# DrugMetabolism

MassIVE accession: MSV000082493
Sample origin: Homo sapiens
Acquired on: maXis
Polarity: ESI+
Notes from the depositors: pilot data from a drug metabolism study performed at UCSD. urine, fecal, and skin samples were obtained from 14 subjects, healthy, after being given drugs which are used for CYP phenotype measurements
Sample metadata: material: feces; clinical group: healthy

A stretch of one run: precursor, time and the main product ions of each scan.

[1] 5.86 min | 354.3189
peak 331.304 999
peak 354.318 567
peak 313.291 415
peak 95.008 209
peak 89.035 149
peak 349.318 134
peak 311.270 113
peak 332.294 113
peak 118.077 98
peak 141.126 98
peak 77.010 95
peak 79.016 89
peak 162.102 86
peak 295.307 86

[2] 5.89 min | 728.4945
peak 337.103 999
peak 728.497 886
peak 338.103 312
peak 117.084 280
peak 157.104 259
peak 317.888 244
peak 175.131 209
peak 724.959 205
peak 166.128 202
peak 244.165 188
peak 725.528 156
peak 353.243 135
peak 685.456 135
peak 201.175 131

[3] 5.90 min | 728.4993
peak 728.494 999
peak 337.103 385
peak 725.462 100
peak 338.099 85
peak 175.132 81
peak 563.380 79
peak 166.129 78
peak 506.337 70
peak 253.187 68
peak 260.181 67
peak 117.089 65
peak 679.470 63
peak 505.357 60
peak 273.182 55

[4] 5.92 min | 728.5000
peak 728.498 999
peak 337.103 196
peak 186.125 95
peak 117.091 94
peak 244.165 80
peak 338.109 72
peak 389.265 64
peak 87.039 56
peak 685.431 50
peak 726.510 45
peak 214.130 38
peak 652.770 37
peak 309.237 36
peak 725.469 36

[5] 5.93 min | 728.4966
peak 728.499 999
peak 337.103 97
peak 166.127 81
peak 726.520 78
peak 206.140 76
peak 414.293 75
peak 235.163 59
peak 298.876 59
peak 678.858 45
peak 234.835 40
peak 273.189 40
peak 355.262 40
peak 677.965 39
peak 233.069 38

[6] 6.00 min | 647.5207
peak 357.280 999
peak 337.108 892
peak 376.298 183
peak 338.113 168
peak 108.080 155
peak 229.160 149
peak 255.235 131
peak 358.276 119
peak 365.140 119
peak 358.308 116
peak 645.496 116
peak 117.085 104
peak 644.513 94
peak 219.205 88

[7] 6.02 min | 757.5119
peak 757.516 999
peak 492.131 90
peak 732.850 75
peak 755.599 75
peak 383.263 61
peak 448.300 54
peak 231.107 52
peak 322.077 50
peak 389.251 50
peak 409.379 49
peak 419.327 49
peak 581.401 49
peak 262.097 47
peak 467.304 47

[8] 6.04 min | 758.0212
peak 758.016 999
peak 756.505 251
peak 461.041 76
peak 506.331 72
peak 719.052 57
peak 243.158 53
peak 81.028 52
peak 149.015 52
peak 157.100 52
peak 456.756 52
peak 721.961 52
peak 755.546 52
peak 251.180 50
peak 755.475 50

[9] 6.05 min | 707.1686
peak 707.169 999
peak 372.100 114
peak 373.104 111
peak 447.114 87
peak 355.067 85
peak 371.101 84
peak 356.068 80
peak 365.133 79
peak 431.074 75
peak 224.061 71
peak 223.062 69
peak 225.055 55
peak 374.091 50
peak 300.067 50

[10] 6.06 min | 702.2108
peak 355.071 999
peak 371.103 799
peak 429.090 567
peak 445.120 468
peak 373.103 422
peak 360.029 408
peak 299.059 404
peak 359.029 390
peak 356.069 332
peak 225.041 270
peak 446.121 244
peak 372.098 218
peak 297.077 208
peak 285.010 198

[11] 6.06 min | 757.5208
peak 757.518 999
peak 215.151 71
peak 505.349 57
peak 755.571 56
peak 755.056 42
peak 186.119 41
peak 118.094 38
peak 245.162 38
peak 755.029 38
peak 157.123 36
peak 192.939 36
peak 157.101 33
peak 338.105 33
peak 233.176 32

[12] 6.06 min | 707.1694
peak 707.170 999
peak 373.092 138
peak 447.118 123
peak 356.073 83
peak 372.102 76
peak 357.067 57
peak 430.090 57
peak 299.070 53
peak 371.109 53
peak 355.073 40
peak 429.092 40
peak 301.061 38
peak 448.111 38
peak 361.026 37

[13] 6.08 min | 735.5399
peak 233.174 999
peak 175.128 548
peak 117.087 439
peak 367.272 379
peak 166.127 341
peak 99.077 338
peak 115.071 310
peak 137.101 310
peak 291.221 276
peak 262.192 254
peak 204.152 213
peak 425.317 213
peak 483.349 200
peak 108.083 185

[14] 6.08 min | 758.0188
peak 758.019 999
peak 756.515 253
peak 337.097 105
peak 755.553 73
peak 755.028 72
peak 390.253 70
peak 756.018 69
peak 755.069 53
peak 322.212 43
peak 445.224 35
peak 737.480 35
peak 563.382 34
peak 200.091 32
peak 362.270 31

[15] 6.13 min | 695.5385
peak 693.516 999
peak 693.624 569
peak 190.896 541
peak 337.104 527
peak 210.918 514
peak 560.542 472
peak 100.082 388
peak 375.852 375
peak 399.255 375
peak 407.305 375
peak 196.072 361
peak 552.563 361
peak 657.463 361
peak 679.458 361

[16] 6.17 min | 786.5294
peak 786.538 999
peak 337.102 111
peak 783.499 90
peak 365.134 77
peak 518.981 77
peak 617.475 70
peak 637.406 66
peak 782.380 64
peak 277.181 62
peak 483.270 60
peak 311.237 55
peak 686.447 55
peak 214.133 51
peak 649.069 51

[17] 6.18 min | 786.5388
peak 786.538 999
peak 464.946 90
peak 697.811 84
peak 365.136 82
peak 117.088 78
peak 784.229 78
peak 784.192 72
peak 364.228 65
peak 619.481 65
peak 654.250 65
peak 784.065 65
peak 783.860 61
peak 329.264 59
peak 331.232 59

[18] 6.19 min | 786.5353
peak 786.539 999
peak 784.044 65
peak 117.089 53
peak 447.298 50
peak 563.381 48
peak 738.498 44
peak 783.585 44
peak 365.123 43
peak 784.550 41
peak 177.117 34
peak 355.236 34
peak 411.187 33
peak 489.035 32
peak 571.081 32

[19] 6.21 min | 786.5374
peak 786.540 999
peak 784.549 84
peak 331.860 55
peak 784.055 53
peak 114.062 52
peak 186.113 49
peak 783.599 43
peak 467.813 37
peak 657.767 37
peak 738.502 35
peak 783.565 35
peak 479.333 33
peak 505.318 30
peak 784.939 30

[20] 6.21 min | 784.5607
peak 781.597 999
peak 784.560 854
peak 365.141 774
peak 621.424 644
peak 280.225 596
peak 214.141 580
peak 781.365 580
peak 331.242 532
peak 781.558 516
peak 279.235 451
peak 319.185 451
peak 446.240 451
peak 643.432 451
peak 370.353 435

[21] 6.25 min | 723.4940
peak 663.456 999
peak 551.329 872
peak 607.396 641
peak 495.277 481
peak 664.456 408
peak 608.405 378
peak 685.440 311
peak 233.176 261
peak 552.337 241
peak 496.266 224
peak 117.089 220
peak 665.463 217
peak 87.041 207
peak 108.083 187

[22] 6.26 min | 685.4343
peak 685.441 999
peak 99.076 71
peak 339.095 58
peak 321.238 55
peak 608.384 49
peak 664.438 49
peak 527.800 48
peak 273.218 45
peak 589.474 43
peak 190.900 40
peak 215.145 39
peak 286.853 39
peak 289.234 39
peak 650.675 37

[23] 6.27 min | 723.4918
peak 663.453 999
peak 607.395 667
peak 685.436 378
peak 664.463 376
peak 495.263 280
peak 608.392 265
peak 551.327 200
peak 552.334 144
peak 665.460 135
peak 175.130 93
peak 609.404 78
peak 686.435 74
peak 686.466 72
peak 439.206 52

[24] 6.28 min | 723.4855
peak 663.453 999
peak 664.459 656
peak 607.388 448
peak 551.325 396
peak 495.267 249
peak 685.428 236
peak 608.389 212
peak 686.444 183
peak 439.204 150
peak 665.463 143
peak 496.264 100
peak 552.328 91
peak 609.398 69
peak 553.339 63

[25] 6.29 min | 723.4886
peak 663.454 999
peak 664.457 603
peak 607.391 539
peak 685.438 275
peak 495.269 249
peak 551.330 233
peak 608.394 144
peak 439.203 100
peak 665.461 100
peak 552.330 89
peak 686.442 76
peak 609.408 48
peak 440.207 45
peak 496.278 42

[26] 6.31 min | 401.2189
peak 352.678 999
peak 353.676 567
peak 377.998 513
peak 353.175 348
peak 379.004 294
peak 367.995 260
peak 399.312 250
peak 399.256 233
peak 337.985 219
peak 358.980 219
peak 354.176 186
peak 115.960 159
peak 355.180 149
peak 360.188 145

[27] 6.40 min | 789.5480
peak 175.131 999
peak 204.153 410
peak 233.176 383
peak 291.224 222
peak 787.588 205
peak 124.084 195
peak 108.083 192
peak 117.088 175
peak 166.126 172
peak 309.225 168
peak 787.191 161
peak 99.077 151
peak 101.092 145
peak 87.038 141

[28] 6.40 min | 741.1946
peak 299.062 999
peak 503.107 403
peak 300.063 360
peak 429.086 347
peak 359.029 276
peak 415.039 244
peak 239.094 231
peak 355.069 231
peak 504.107 228
peak 225.044 170
peak 281.051 158
peak 430.088 151
peak 360.032 146
peak 505.098 143

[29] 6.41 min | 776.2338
peak 371.101 999
peak 355.071 577
peak 445.121 409
peak 446.120 364
peak 223.063 337
peak 359.023 337
peak 429.090 292
peak 356.071 287
peak 297.082 245
peak 299.064 240
peak 285.005 227
peak 373.099 195
peak 372.095 184
peak 357.072 173

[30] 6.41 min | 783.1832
peak 781.186 999
peak 783.187 427
peak 175.132 83
peak 166.126 77
peak 506.109 70
peak 357.072 65
peak 779.194 63
peak 372.110 55
peak 355.070 54
peak 356.070 50
peak 251.153 45
peak 337.105 41
peak 371.996 41
peak 87.039 40

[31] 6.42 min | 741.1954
peak 299.062 999
peak 503.105 421
peak 429.088 375
peak 355.068 300
peak 239.095 238
peak 300.061 218
peak 415.039 199
peak 504.107 189
peak 359.028 179
peak 225.041 171
peak 430.085 152
peak 431.083 132
peak 505.099 118
peak 281.052 109

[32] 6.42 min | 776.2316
peak 371.101 999
peak 355.071 659
peak 356.070 410
peak 299.062 408
peak 445.122 408
peak 225.042 255
peak 285.015 209
peak 429.085 201
peak 372.103 183
peak 223.060 175
peak 266.998 151
peak 341.016 149
peak 357.062 139
peak 373.080 137

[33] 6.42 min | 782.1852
peak 782.183 999
peak 299.061 277
peak 371.099 271
peak 373.099 222
peak 358.068 201
peak 266.997 182
peak 357.077 168
peak 372.095 166
peak 297.089 155
peak 357.062 147
peak 663.446 138
peak 355.067 125
peak 301.062 122
peak 359.033 119

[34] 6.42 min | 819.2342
peak 815.569 999
peak 816.056 891
peak 371.104 777
peak 355.074 620
peak 816.572 579
peak 429.089 460
peak 299.060 395
peak 223.065 392
peak 285.010 385
peak 503.109 345
peak 445.119 339
peak 360.027 311
peak 817.067 293
peak 281.048 225

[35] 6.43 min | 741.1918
peak 299.062 999
peak 503.110 409
peak 359.027 311
peak 429.089 287
peak 504.106 266
peak 355.067 237
peak 239.095 184
peak 415.039 161
peak 300.060 157
peak 430.088 157
peak 225.042 147
peak 431.093 144
peak 505.109 144
peak 360.025 139

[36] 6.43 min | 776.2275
peak 371.104 999
peak 299.062 441
peak 373.096 408
peak 355.071 366
peak 372.102 354
peak 446.119 336
peak 359.022 306
peak 285.002 288
peak 429.094 276
peak 223.061 249
peak 297.092 234
peak 149.043 213
peak 445.118 204
peak 503.110 201

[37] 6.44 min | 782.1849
peak 782.191 999
peak 371.116 347
peak 356.077 300
peak 447.111 286
peak 355.072 244
peak 373.094 239
peak 299.069 211
peak 223.064 192
peak 358.034 145
peak 375.081 145
peak 298.086 136
peak 551.902 136
peak 167.039 131
peak 255.140 127

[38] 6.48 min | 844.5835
peak 844.582 999
peak 842.595 230
peak 185.116 117
peak 447.291 113
peak 426.230 109
peak 584.063 109
peak 157.105 106
peak 529.232 106
peak 842.686 102
peak 313.234 98
peak 802.093 98
peak 231.131 95
peak 621.405 95
peak 677.437 95

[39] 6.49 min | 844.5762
peak 844.580 999
peak 842.099 117
peak 186.123 82
peak 737.148 66
peak 177.129 59
peak 207.017 57
peak 842.555 57
peak 795.554 53
peak 295.032 51
peak 447.287 50
peak 156.982 48
peak 229.141 48
peak 175.129 46
peak 240.188 46

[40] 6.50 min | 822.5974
peak 175.132 999
peak 117.087 710
peak 233.175 668
peak 291.213 620
peak 349.262 394
peak 137.106 283
peak 108.082 245
peak 87.040 242
peak 115.071 227
peak 262.192 224
peak 101.093 206
peak 320.238 200
peak 99.076 188
peak 166.124 149

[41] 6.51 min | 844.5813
peak 844.580 999
peak 337.107 54
peak 842.578 52
peak 842.073 34
peak 108.082 31
peak 273.202 31
peak 506.329 31
peak 842.501 31
peak 843.079 30
peak 235.158 29
peak 447.301 29
peak 99.075 28
peak 437.303 28
peak 841.815 28

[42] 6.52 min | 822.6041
peak 233.177 999
peak 175.131 864
peak 108.083 738
peak 291.215 539
peak 166.126 427
peak 204.153 425
peak 117.089 421
peak 99.077 355
peak 262.194 284
peak 101.092 212
peak 157.118 196
peak 349.260 172
peak 137.102 143
peak 483.351 135

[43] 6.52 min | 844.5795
peak 844.579 999
peak 835.580 55
peak 563.357 54
peak 842.601 49
peak 186.115 40
peak 804.828 40
peak 447.282 38
peak 770.766 38
peak 99.076 37
peak 235.160 37
peak 757.053 37
peak 561.245 36
peak 157.137 35
peak 115.071 32

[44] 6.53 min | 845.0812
peak 845.081 999
peak 843.573 130
peak 842.606 78
peak 842.102 72
peak 842.239 69
peak 186.122 58
peak 273.193 46
peak 843.112 45
peak 842.571 43
peak 841.598 37
peak 677.440 36
peak 137.097 31
peak 841.876 31
peak 418.301 29

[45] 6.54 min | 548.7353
peak 87.039 999
peak 175.125 657
peak 233.177 618
peak 117.089 552
peak 180.992 552
peak 379.051 460
peak 176.132 447
peak 309.228 447
peak 546.407 447
peak 483.396 434
peak 115.068 421
peak 262.182 408
peak 545.397 408
peak 166.128 394

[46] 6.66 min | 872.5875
peak 872.578 999
peak 593.280 620
peak 594.278 472
peak 592.270 152
peak 533.251 88
peak 870.544 80
peak 595.286 79
peak 534.247 77
peak 99.073 44
peak 460.221 40
peak 727.021 40
peak 716.315 38
peak 409.173 37
peak 563.373 37

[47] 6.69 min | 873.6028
peak 593.275 999
peak 871.571 930
peak 873.601 710
peak 594.279 333
peak 592.267 161
peak 533.257 144
peak 870.584 103
peak 215.147 74
peak 534.255 60
peak 186.122 51
peak 594.725 50
peak 593.171 48
peak 836.611 48
peak 871.355 48

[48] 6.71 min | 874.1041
peak 874.105 999
peak 593.275 667
peak 871.575 622
peak 872.578 547
peak 594.284 209
peak 592.271 205
peak 533.259 109
peak 870.560 74
peak 871.138 73
peak 447.292 72
peak 175.133 51
peak 680.460 41
peak 99.077 37
peak 302.203 36

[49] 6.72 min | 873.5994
peak 871.571 999
peak 873.598 952
peak 593.276 726
peak 592.267 149
peak 594.277 142
peak 871.120 110
peak 870.564 65
peak 533.260 64
peak 595.284 58
peak 244.161 53
peak 871.471 49
peak 534.258 45
peak 273.182 44
peak 447.297 41

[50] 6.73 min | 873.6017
peak 873.600 999
peak 871.572 599
peak 593.275 380
peak 871.114 170
peak 594.279 165
peak 592.270 135
peak 533.251 106
peak 244.164 76
peak 534.264 69
peak 854.598 45
peak 157.119 40
peak 595.281 40
peak 674.197 38
peak 870.554 36

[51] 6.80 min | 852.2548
peak 371.102 999
peak 445.119 542
peak 355.070 426
peak 372.098 285
peak 359.026 281
peak 356.072 269
peak 429.088 256
peak 373.100 250
peak 299.063 207
peak 175.130 190
peak 223.062 190
peak 233.173 176
peak 297.085 166
peak 285.008 147

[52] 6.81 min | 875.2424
peak 593.277 999
peak 871.583 966
peak 872.571 658
peak 873.602 418
peak 592.267 352
peak 594.272 261
peak 533.257 228
peak 534.263 154
peak 239.096 102
peak 355.242 96
peak 445.277 96
peak 217.109 94
peak 355.070 94
peak 186.121 91

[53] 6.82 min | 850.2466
peak 355.072 999
peak 371.102 741
peak 445.120 628
peak 223.062 471
peak 356.075 442
peak 429.090 373
peak 373.100 300
peak 359.031 273
peak 299.062 255
peak 372.103 252
peak 503.106 184
peak 415.038 181
peak 447.114 178
peak 225.064 175

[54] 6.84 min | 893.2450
peak 355.070 999
peak 371.104 797
peak 445.122 545
peak 299.064 502
peak 372.101 397
peak 429.092 366
peak 356.073 324
peak 357.071 299
peak 223.061 285
peak 297.083 219
peak 273.186 195
peak 359.025 169
peak 300.064 162
peak 240.102 160

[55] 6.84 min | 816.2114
peak 355.068 999
peak 356.074 370
peak 299.064 339
peak 373.074 248
peak 167.059 140
peak 357.068 122
peak 358.076 122
peak 167.042 116
peak 359.019 116
peak 281.054 114
peak 503.147 104
peak 360.022 96
peak 520.142 96
peak 580.132 96

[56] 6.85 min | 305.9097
peak 280.901 999
peak 300.919 421
peak 299.913 401
peak 262.891 394
peak 220.893 306
peak 192.895 286
peak 238.887 286
peak 301.908 265
peak 237.894 252
peak 254.902 252
peak 264.903 245
peak 282.891 218
peak 219.140 197
peak 234.895 197

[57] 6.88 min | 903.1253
peak 903.122 999
peak 901.612 158
peak 900.649 144
peak 331.205 108
peak 175.131 89
peak 186.124 89
peak 899.666 86
peak 900.139 86
peak 300.262 77
peak 309.234 77
peak 834.380 74
peak 900.696 74
peak 233.173 69
peak 899.599 69

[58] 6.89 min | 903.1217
peak 903.121 999
peak 900.147 126
peak 447.294 101
peak 900.633 92
peak 177.129 59
peak 217.877 59
peak 853.567 57
peak 894.284 57
peak 901.135 55
peak 175.133 53
peak 313.005 51
peak 587.040 51
peak 713.848 51
peak 319.178 50

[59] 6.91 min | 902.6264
peak 902.624 999
peak 900.141 134
peak 157.102 84
peak 563.366 77
peak 389.232 65
peak 273.186 61
peak 892.134 60
peak 178.094 57
peak 173.108 55
peak 291.210 54
peak 900.650 54
peak 186.123 52
peak 181.120 51
peak 505.328 44

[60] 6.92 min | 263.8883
peak 262.131 999
peak 252.910 159
peak 261.896 146
peak 223.873 106
peak 219.893 93
peak 168.995 90
peak 138.957 86
peak 87.039 83
peak 258.881 83
peak 173.971 80
peak 204.074 80
peak 217.123 80
peak 223.989 80
peak 262.220 80

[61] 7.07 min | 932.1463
peak 932.142 999
peak 302.716 129
peak 911.547 124
peak 449.766 110
peak 496.066 104
peak 871.753 96
peak 273.190 90
peak 286.860 87
peak 886.906 87
peak 928.655 82
peak 356.254 76
peak 929.183 76
peak 319.176 73
peak 377.226 73

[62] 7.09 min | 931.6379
peak 931.644 999
peak 929.171 260
peak 244.169 118
peak 273.182 107
peak 622.025 101
peak 131.078 90
peak 881.552 85
peak 305.108 82
peak 737.510 82
peak 929.676 82
peak 371.125 77
peak 371.770 77
peak 786.946 77
peak 101.091 74

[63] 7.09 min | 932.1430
peak 932.157 999
peak 930.168 217
peak 929.162 191
peak 117.088 111
peak 853.607 108
peak 929.670 100
peak 634.686 76
peak 929.247 68
peak 687.199 66
peak 157.108 64
peak 326.046 64
peak 911.651 62
peak 246.846 58
peak 738.519 56

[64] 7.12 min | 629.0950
peak 629.092 999
peak 627.449 212
peak 166.123 198
peak 233.179 182
peak 117.088 149
peak 175.134 149
peak 108.085 125
peak 351.247 119
peak 438.301 119
peak 115.070 117
peak 544.331 117
peak 328.194 109
peak 143.085 106
peak 380.747 106

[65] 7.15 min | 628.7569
peak 628.759 999
peak 357.188 293
peak 177.110 233
peak 215.170 215
peak 213.114 203
peak 137.099 197
peak 108.073 191
peak 566.920 191
peak 505.343 185
peak 195.147 179
peak 247.830 179
peak 358.205 168
peak 627.069 168
peak 319.119 155

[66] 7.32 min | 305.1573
peak 305.155 999
peak 280.907 122
peak 270.919 103
peak 298.910 103
peak 262.893 94
peak 208.861 67
peak 281.899 67
peak 252.903 63
peak 209.891 59
peak 282.883 58
peak 300.906 50
peak 241.069 48
peak 211.121 45
peak 303.159 45

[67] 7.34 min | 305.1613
peak 305.158 999
peak 280.900 209
peak 281.902 96
peak 252.909 71
peak 262.892 61
peak 298.914 47
peak 169.953 39
peak 254.917 37
peak 233.891 36
peak 209.893 35
peak 209.868 34
peak 224.856 32
peak 282.895 32
peak 146.973 31

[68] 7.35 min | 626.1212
peak 623.033 999
peak 624.032 162
peak 622.033 114
peak 541.013 55
peak 331.953 46
peak 246.919 39
peak 245.936 38
peak 269.937 34
peak 247.929 30
peak 289.945 30
peak 117.091 30
peak 248.917 29
peak 559.029 29
peak 108.082 29

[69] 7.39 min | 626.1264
peak 623.031 999
peak 622.027 151
peak 624.029 117
peak 245.941 47
peak 476.996 46
peak 541.018 43
peak 540.007 35
peak 478.988 31
peak 415.970 30
peak 331.951 26
peak 243.940 25
peak 233.176 24
peak 229.925 24
peak 244.924 22

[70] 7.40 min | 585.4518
peak 585.451 999
peak 558.015 257
peak 214.055 121
peak 271.902 104
peak 582.293 97
peak 145.081 90
peak 258.106 90
peak 147.048 83
peak 542.971 83
peak 153.030 80
peak 123.105 76
peak 191.901 76
peak 253.129 76
peak 270.920 76

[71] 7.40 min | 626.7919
peak 623.033 999
peak 624.031 764
peak 137.105 223
peak 117.086 194
peak 175.131 175
peak 625.030 123
peak 245.939 113
peak 542.009 106
peak 331.958 104
peak 108.082 95
peak 332.962 83
peak 287.943 80
peak 540.999 80
peak 312.953 68

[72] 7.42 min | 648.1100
peak 337.102 999
peak 648.103 637
peak 108.081 148
peak 643.973 112
peak 465.400 109
peak 585.457 109
peak 194.773 106
peak 247.811 103
peak 261.069 103
peak 99.075 100
peak 389.256 94
peak 190.894 91
peak 308.014 88
peak 333.180 88

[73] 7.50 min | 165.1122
peak 165.110 999
peak 83.055 211
peak 148.084 146
peak 124.083 120
peak 149.091 63
peak 137.100 46
peak 125.118 40
peak 156.969 40
peak 125.068 34
